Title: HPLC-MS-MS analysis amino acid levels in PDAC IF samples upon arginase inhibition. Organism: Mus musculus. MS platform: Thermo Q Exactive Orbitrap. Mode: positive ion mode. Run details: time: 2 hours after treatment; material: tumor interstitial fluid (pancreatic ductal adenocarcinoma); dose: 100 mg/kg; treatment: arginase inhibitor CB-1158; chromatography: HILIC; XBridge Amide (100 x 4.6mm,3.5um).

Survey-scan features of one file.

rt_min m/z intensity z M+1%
9.53 136.0061 2.2e5 - -
9.53 108.2495 1.8e5 - -
9.53 149.0183 1.5e5 - -
9.53 174.0138 1.1e5 - -
9.56 269.0259 3.1e5 - -
9.56 105.0310 3.0e5 - -
9.56 104.9771 1.6e5 - -
9.58 433.0272 5.0e5 - -
9.58 268.9742 4.1e5 - -
9.58 146.0127 3.4e5 - -
9.58 105.0465 2.0e5 - -
9.58 64.0345 1.8e5 - -
9.58 382.0151 1.4e5 - -
9.58 146.0840 9.9e4 - -
9.60 105.0317 4.5e5 - -
9.60 123.0027 1.7e5 - -
9.60 351.2415 1.4e5 - -
9.60 200.9746 1.2e5 - -
9.63 67.2483 5.4e5 - -
9.63 105.0044 4.0e5 - -
9.63 176.0656 3.6e5 - -
9.63 136.0480 3.0e5 - -
9.63 87.7489 2.8e5 - -
9.63 436.0112 2.1e5 - -
9.63 64.0214 2.0e5 - -
9.63 62.4864 1.1e5 - -
9.65 147.0156 2.1e5 - -
9.65 258.0691 1.3e5 - -
9.68 148.0228 2.5e5 - -
9.68 186.9255 1.9e5 - -
9.68 104.9780 1.6e5 - -
9.68 350.9284 1.0e5 - -
9.70 186.9727 3.1e5 - -
9.72 62.9818 6.4e5 - -
9.72 187.0140 2.9e5 - -
9.72 268.9699 2.7e5 - -
9.72 269.0300 2.3e5 - -
9.75 186.9674 4.0e5 - -
9.75 119.0577 1.1e5 - -
9.77 485.9851 2.4e5 - -
9.77 351.2443 1.1e5 - -
9.79 269.0216 4.8e5 - -
9.79 286.9765 2.2e5 - -
9.79 218.0088 9.2e4 - -
9.79 105.0715 8.5e4 - -
9.82 105.0051 4.4e5 - -
9.82 104.9981 3.9e5 - -
9.82 75.0570 2.9e5 - -
9.82 162.0498 2.8e5 - -
9.82 228.9829 2.8e5 - -
9.86 146.0246 3.2e5 - -
9.86 284.9932 2.2e5 - -
9.86 433.0431 1.8e5 - -
9.86 202.0059 1.3e5 - -
9.86 463.2993 1.1e5 - -
9.86 189.9695 9.5e4 - -
9.86 144.0791 8.6e4 - -
9.88 62.9818 6.3e5 - -
9.88 104.9994 2.5e5 - -
9.88 104.9686 1.1e5 - -
9.91 306.9533 1.9e5 - -
9.91 244.0522 1.2e5 - -
9.91 306.9767 1.2e5 - -
9.91 186.9580 1.1e5 - -
9.91 146.0838 8.2e4 - -
9.93 104.9801 4.9e5 - -
9.93 104.9530 4.0e5 - -
9.93 268.9486 3.1e5 - -
9.93 166.0166 2.0e5 - -
9.93 249.0451 1.7e5 - -
9.93 186.9240 1.4e5 - -
9.93 300.0121 1.2e5 - -
9.93 314.9907 1.1e5 - -
9.93 268.8778 1.1e5 - -
9.95 146.0266 1.1e5 - -
9.95 293.0083 1.0e5 - -
9.95 486.4866 9.3e4 - -
9.95 76.4792 5.9e4 - -
9.98 105.0320 4.0e5 - -
10.00 472.9961 2.2e5 - -
10.00 258.0692 1.1e5 - -
10.00 167.0581 1.1e5 - -
10.00 186.9602 8.7e4 - -
10.00 123.9713 7.1e4 - -
10.02 64.0174 4.7e5 - -
10.02 328.9350 3.1e5 - -
10.02 186.8987 2.5e5 - -
10.05 433.0150 8.0e5 - -
10.05 64.0140 4.0e5 - -
10.05 105.0052 3.1e5 - -
10.05 146.0132 2.3e5 - -
10.07 146.0127 3.5e5 - -
10.07 491.9650 1.0e5 - -
10.07 271.9807 9.6e4 - -
10.09 434.9834 4.9e5 - -
10.09 453.9806 3.0e5 - -
10.09 492.9413 2.5e5 - -
10.09 269.1569 1.6e5 - -
10.09 404.2058 1.0e5 - -
10.09 132.9870 6.3e4 - -
10.12 82.9447 4.5e5 - -
10.12 271.9725 1.1e5 - -
10.12 228.9918 1.1e5 - -
10.12 480.9247 8.5e4 - -
10.12 350.7565 7.8e4 - -
10.12 145.9534 6.4e4 - -
10.14 104.9632 1.8e5 - -
10.14 107.9666 8.9e4 - -
10.17 105.0323 3.0e5 - -
10.17 146.0138 1.7e5 - -
10.17 269.0465 1.1e5 - -
10.17 278.9437 1.0e5 - -
10.17 91.0582 9.4e4 - -
10.17 105.0220 9.4e4 - -
10.19 371.9776 4.6e5 - -
10.19 410.9388 3.1e5 - -
10.19 144.9846 2.7e5 - -
10.19 104.0082 2.5e5 - -
10.19 390.9932 2.2e5 - -
10.19 186.9644 1.8e5 - -
10.19 458.9439 1.6e5 - -
10.19 224.9508 1.4e5 - -
10.19 349.9959 1.3e5 - -
10.19 268.9455 1.2e5 - -
10.19 130.9576 1.1e5 - -
10.19 406.9667 8.7e4 - -
10.19 200.0406 8.1e4 - -
10.19 77.0911 7.8e4 - -
10.19 216.9843 6.8e4 - -
10.21 187.0051 6.7e5 - -
10.21 390.9359 6.5e5 - -
10.21 344.9839 5.7e5 - -
10.21 289.9748 5.6e5 - -
10.21 246.9329 5.0e5 - -
10.21 426.9864 3.8e5 - -
10.21 294.9382 3.5e5 - -
10.21 332.9515 3.2e5 - -
10.21 147.9978 2.9e5 - -
10.21 472.9386 2.8e5 - -
10.21 267.9927 2.4e5 - -
10.21 350.9177 2.3e5 - -
10.21 450.9572 1.4e5 - -
10.21 436.9621 1.2e5 - -
10.21 120.0654 1.2e5 - -
10.21 414.9538 1.1e5 - -
10.21 393.2850 1.0e5 - -
10.21 123.9713 9.9e4 - -
10.21 105.0012 8.8e4 - -
10.21 455.9594 8.2e4 - -
10.21 253.0246 6.8e4 - -
10.24 376.9410 4.9e5 - -
10.24 268.9149 3.8e5 - -
10.24 296.0654 3.2e5 - -
10.24 202.9432 2.9e5 - -
10.24 286.9513 2.5e5 - -
10.24 398.9230 2.1e5 - -
10.24 329.9667 1.6e5 - -
10.24 324.9068 1.6e5 - -
10.24 204.9403 1.1e5 - -
10.24 376.3411 9.6e4 - -
10.24 227.0162 9.2e4 - -
10.24 432.9202 8.7e4 - -
10.24 348.9254 8.4e4 - -
10.24 344.9094 7.4e4 - -
10.24 223.0079 7.3e4 - -
10.24 120.9616 6.2e4 - -
10.24 148.0843 5.1e4 - -
10.24 192.0239 4.5e4 - -
10.26 210.9561 7.5e5 - -
10.26 134.0687 3.3e5 - -
10.26 316.9202 1.8e5 - -
10.26 129.9566 1.6e5 - -
10.26 284.8884 1.6e5 - -
10.26 167.0580 1.4e5 - -
10.26 262.9065 1.3e5 - -
10.26 250.1774 8.4e4 - -
10.26 323.0015 6.5e4 - -
10.26 160.9583 6.0e4 - -
10.26 412.9177 5.4e4 - -
10.26 286.8860 5.3e4 - -
10.26 387.9515 5.0e4 - -
10.26 308.9066 5.0e4 - -
10.26 151.0841 4.8e4 - -
10.26 245.1145 4.2e4 - -
10.28 262.9812 8.1e5 - -
10.28 168.9458 3.2e5 - -
10.28 266.9225 2.9e5 - -
10.28 226.9300 2.2e5 - -
10.28 183.9743 2.2e5 - -
10.28 265.1112 2.2e5 - -
10.28 234.9173 2.0e5 - -
10.28 272.9566 1.7e5 - -
10.28 186.9119 1.7e5 - -
10.28 247.9642 1.6e5 - -
10.28 226.9040 1.5e5 - -
10.28 258.9356 1.3e5 - -
10.28 310.9122 1.2e5 - -
10.28 302.9732 1.2e5 - -
10.28 178.9925 1.2e5 - -
10.28 392.9154 1.1e5 - -
10.28 124.9372 1.0e5 - -
10.28 153.0631 9.9e4 - -
10.28 247.0035 9.1e4 - -
10.28 187.0695 8.7e4 - -
10.28 296.9175 8.2e4 - -
10.28 366.8910 7.5e4 - -
10.28 270.8939 7.1e4 - -
10.28 318.8995 6.9e4 - -
10.28 110.0599 6.8e4 - -
10.28 288.9303 6.8e4 - -
10.28 200.9744 6.5e4 - -
10.28 120.9402 6.3e4 - -
10.28 332.8941 6.2e4 - -
10.28 313.9357 5.7e4 - -
10.28 354.9247 5.7e4 - -
10.28 67.0417 5.7e4 - -
10.28 380.8995 5.3e4 - -
10.28 292.8757 5.3e4 - -
10.28 274.9359 4.0e4 - -
10.31 218.9170 9.6e4 - -
10.31 80.9537 8.5e4 - -
10.31 337.8982 8.4e4 - -
10.31 112.0900 7.3e4 - -
10.31 442.9609 7.0e4 - -
10.31 298.1367 4.7e4 - -
10.31 364.8354 4.6e4 - -
10.31 248.9120 4.1e4 - -
10.31 327.9301 3.8e4 - -
10.33 112.0829 9.4e4 - -
10.33 117.0842 7.5e4 - -
10.33 137.0708 4.7e4 - -
10.36 95.0602 7.7e5 - -
10.36 205.0345 5.2e5 - -
10.36 223.9457 3.2e5 - -
10.36 204.2260 2.6e5 - -
10.36 211.2728 2.5e5 - -
10.36 305.9484 1.5e5 - -
10.36 113.0837 1.4e5 - -
10.36 243.9483 9.8e4 - -
10.36 265.9304 8.0e4 - -
10.36 242.8781 7.5e4 - -
10.36 154.2150 5.0e4 - -
10.36 244.8702 5.0e4 - -
10.36 242.9040 5.0e4 - -
10.36 220.9141 4.2e4 - -
10.36 223.2730 4.2e4 - -
10.36 160.1806 3.8e4 - -
10.36 240.9992 3.7e4 - -
10.36 164.1279 3.4e4 - -
10.38 122.9453 2.3e5 - -
10.38 184.9196 1.4e5 - -
10.38 147.0781 1.3e5 - -
10.38 360.9573 1.1e5 - -
10.38 250.8914 1.0e5 - -
10.38 263.9382 5.6e4 - -
10.38 348.9903 5.5e4 - -
10.38 312.8913 4.8e4 - -
10.38 240.0152 4.3e4 - -
10.38 286.8677 3.5e4 - -
10.38 89.0706 3.2e4 - -
10.38 153.1019 3.0e4 - -
10.38 225.9974 2.9e4 - -
10.41 188.1753 3.8e5 - -
10.41 158.9218 2.9e5 - -
10.41 180.9782 2.3e5 - -
10.41 305.0267 9.1e4 - -
10.41 202.8857 8.1e4 - -
10.41 143.1176 6.2e4 - -
10.41 432.2370 5.0e4 - -
10.41 179.9943 4.8e4 - -
10.41 142.0205 4.6e4 - -
10.41 305.1563 4.4e4 - -
10.41 146.1589 4.0e4 - -
10.41 261.9761 3.4e4 - -
10.43 123.0551 7.6e5 - -
10.43 201.9639 6.2e5 - -
10.43 160.9011 4.9e5 - -
10.43 180.9036 3.3e5 - -
10.43 283.9665 9.3e4 - -
10.43 261.1304 9.3e4 - -
10.43 327.0084 7.3e4 - -
10.43 162.8992 7.3e4 - -
10.43 187.1550 6.1e4 - -
10.43 321.9223 5.2e4 - -
10.43 198.0884 5.1e4 - -
10.43 222.8883 4.8e4 - -
10.43 203.9619 4.7e4 - -
10.43 200.8937 4.4e4 - -
10.43 105.0657 4.2e4 - -
10.43 123.9406 3.8e4 - -
10.43 238.8621 3.3e4 - -
10.43 281.9042 3.2e4 - -
10.43 343.9785 3.0e4 - -
10.45 165.0878 3.8e5 - -
10.45 156.0765 3.2e5 - -
10.45 98.9186 1.2e5 - -
10.45 125.0758 5.2e4 - -
10.45 418.2425 3.6e4 - -
10.45 260.8443 3.5e4 - -
10.45 218.8596 3.0e4 - -
10.48 110.0712 2.7e4 - -
10.51 105.1102 6.7e4 - -
10.56 239.9197 5.3e4 - -
10.56 304.1607 3.4e4 - -
10.56 132.1211 2.8e4 - -
10.58 217.1042 1.0e5 - -
10.58 276.1549 8.7e4 - -
10.58 259.9225 4.1e4 - -
10.58 206.0634 3.7e4 - -
10.58 168.9634 3.5e4 - -
10.61 288.0578 3.2e5 - -
10.61 310.0396 1.7e5 - -
10.61 326.0133 1.5e5 - -
10.61 347.0735 1.2e5 - -
10.61 283.0448 8.4e4 - -
10.61 268.0292 6.6e4 - -
10.61 142.0860 3.8e4 - -
10.61 303.0022 3.8e4 - -
10.61 206.0449 3.3e4 - -
10.61 347.9954 3.0e4 - -
10.61 170.0574 3.0e4 - -
10.61 284.0031 2.8e4 - -
10.61 278.8804 2.8e4 - -
10.61 66.0339 2.7e4 - -
10.63 262.1395 5.4e4 - -
10.63 136.0756 2.8e4 - -
10.68 228.0368 6.1e5 1 6
10.68 264.0135 1.1e5 - -
10.68 285.9953 5.3e4 - -
10.68 392.0424 4.2e4 - -
10.70 179.9821 3.3e5 - -
10.70 369.0553 5.6e4 - -
10.70 157.0799 2.7e4 - -
10.73 244.0108 3.2e5 - -
10.73 278.9549 2.0e5 - -
10.73 184.0643 1.6e5 - -
10.73 217.9378 6.8e4 - -
10.73 184.0866 4.7e4 - -
10.76 184.0614 6.4e4 - -
10.76 184.1007 4.4e4 - -
10.76 181.0356 2.8e4 - -
10.78 96.9217 3.9e5 - -
10.81 281.0205 5.7e4 - -
10.81 301.9690 4.9e4 - -
10.81 183.9806 3.5e4 - -
10.81 98.0599 2.8e4 - -
10.88 248.1695 5.7e4 - -
10.88 266.0106 3.9e4 - -
10.91 130.0497 7.5e4 - -
10.93 367.1384 1.8e5 - -
10.93 325.0917 1.4e5 - -
10.93 242.1259 8.0e4 - -
10.93 196.8775 7.6e4 - -
10.93 184.0841 7.2e4 - -
10.93 242.6415 6.8e4 - -
10.93 206.0768 6.8e4 - -
10.93 294.9287 4.4e4 - -
10.93 139.1228 4.3e4 - -
10.93 159.1681 4.2e4 - -
10.93 189.1789 4.0e4 - -
10.93 287.2436 3.7e4 - -
10.93 385.0294 3.5e4 - -
10.93 243.0989 3.5e4 - -
10.93 484.2750 3.2e4 - -
10.93 363.0475 3.1e4 - -
10.93 380.0172 2.7e4 - -
10.96 123.0551 8.0e5 - -
10.96 140.0017 5.2e5 - -
10.96 399.1435 2.1e5 1 17
10.96 185.0705 8.6e4 - -
10.96 348.0692 6.9e4 - -
10.96 389.1203 6.7e4 - -
10.96 259.9848 5.1e4 - -
10.96 184.1651 4.1e4 - -
10.96 168.1227 3.2e4 - -
10.96 181.0359 3.1e4 - -
10.96 138.0548 3.0e4 - -
10.96 181.9804 2.8e4 - -
11.01 184.0662 1.7e5 - -
11.01 197.9605 3.3e4 - -
11.03 184.0816 1.9e5 - -
11.03 304.0314 1.5e5 - -
11.03 279.0047 4.5e4 - -
11.03 342.0614 3.3e4 - -
11.08 75.0570 3.4e5 - -
11.11 164.0737 2.1e5 - -
11.11 224.0269 1.5e5 - -
11.11 158.0121 1.1e5 - -
11.11 124.9996 5.1e4 - -
11.11 218.9837 4.4e4 - -
11.11 259.0597 4.3e4 - -
11.11 96.9276 2.9e4 - -
11.13 282.0408 1.1e5 - -
11.13 279.9873 9.3e4 - -
11.13 323.0673 8.2e4 - -
11.13 364.0435 6.2e4 - -
11.13 183.9821 3.8e4 - -
11.13 137.1072 3.2e4 - -
11.13 117.1021 2.6e4 - -
11.16 259.9605 4.2e4 - -
